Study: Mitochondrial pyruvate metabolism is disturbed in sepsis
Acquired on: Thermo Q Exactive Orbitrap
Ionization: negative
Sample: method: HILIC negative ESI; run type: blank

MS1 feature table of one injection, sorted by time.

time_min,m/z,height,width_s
1.89,188.056,3.5e6,19
1.89,113.061,2.0e6,19
1.89,132.038,1.5e6,18
1.89,191.035,1.3e6,24
1.89,130.051,1.3e6,22
1.90,145.014,1.4e7,19
1.90,223.061,6.8e6,33
1.90,139.040,6.6e6,92
1.90,103.004,3.1e6,18
1.90,72.993,3.0e6,21
1.90,153.019,2.8e6,21
1.90,147.066,2.7e6,19
1.90,185.082,2.7e6,22
1.90,160.062,2.0e6,18
1.90,158.046,1.9e6,20
1.90,165.019,1.2e6,22
1.90,139.004,1.2e6,23
1.91,194.095,3.8e6,20
1.91,98.025,2.5e6,21
1.91,210.090,2.5e6,17
1.91,116.035,2.0e6,19
1.91,88.004,1.9e6,19
1.91,262.121,1.8e6,17
1.92,264.136,2.4e6,17
1.92,278.115,2.0e6,13
1.92,196.092,1.4e6,18
1.92,294.110,1.2e6,17
1.92,310.105,1.2e6,16
1.93,169.062,1.4e6,32
1.94,171.030,2.3e6,15
1.95,224.073,1.7e6,17
1.96,292.095,1.1e6,19
1.97,222.076,5.7e6,15
1.97,114.020,1.4e6,31
1.97,169.012,1.8e6,22
1.97,191.020,1.1e6,23
1.98,157.091,5.3e6,13
1.98,204.904,2.8e6,27
1.98,198.905,1.8e6,26
1.98,185.043,1.5e6,22
1.99,201.904,1.9e6,27
2.00,100.004,1.3e6,27
2.00,162.020,1.2e6,33
2.01,195.066,1.9e7,124
2.01,130.944,8.2e6,27
2.01,197.022,3.6e6,17
2.05,352.157,5.7e6,15
2.05,201.025,3.5e6,21
2.05,202.903,1.8e6,27
2.06,141.017,2.1e7,28
2.06,217.003,1.1e7,18
2.06,190.949,1.6e6,22
2.06,263.968,1.4e6,30
2.06,202.987,1.2e6,46
2.07,127.001,3.2e6,216
2.07,291.988,1.4e6,19
2.07,118.927,1.2e6,108
2.08,191.947,1.8e6,23
2.08,218.980,1.7e6,27
2.10,210.931,2.4e6,28
2.10,114.934,2.2e6,104
2.12,219.978,1.4e6,37
2.13,316.977,4.3e6,63
2.13,222.953,2.1e6,26
2.13,318.973,1.7e6,49
2.14,317.975,8.5e6,27
2.14,208.950,7.1e6,76
2.14,117.929,4.6e6,115
2.14,221.955,4.4e6,31
2.14,223.950,1.9e6,28
2.14,240.968,1.2e6,65
2.16,211.929,7.5e6,22
2.16,166.087,6.6e6,208
2.16,213.926,2.1e6,25
2.16,187.885,1.3e6,14
2.17,300.126,4.7e6,91
2.18,410.937,1.5e6,22
2.18,413.930,1.4e6,21
2.18,411.934,3.8e6,21
2.18,213.908,3.1e6,70
2.18,412.932,2.6e6,21
2.18,270.942,1.1e6,78
2.19,316.121,1.2e6,111
2.21,322.185,4.6e6,146
2.21,280.175,2.5e6,99
2.21,448.899,1.5e6,36
2.21,447.902,1.5e6,35
2.22,298.141,1.7e6,19
2.23,237.971,1.5e6,58
2.23,354.175,1.2e6,73
2.24,262.165,3.0e6,110
2.25,308.170,1.6e6,76
2.29,140.108,7.6e6,172
2.30,222.955,1.3e6,95
2.30,212.910,1.3e6,67
2.33,132.067,1.2e6,249
2.35,271.939,6.4e6,106
2.35,174.955,2.4e6,94
2.36,303.960,1.9e6,101
2.37,221.958,6.0e6,95
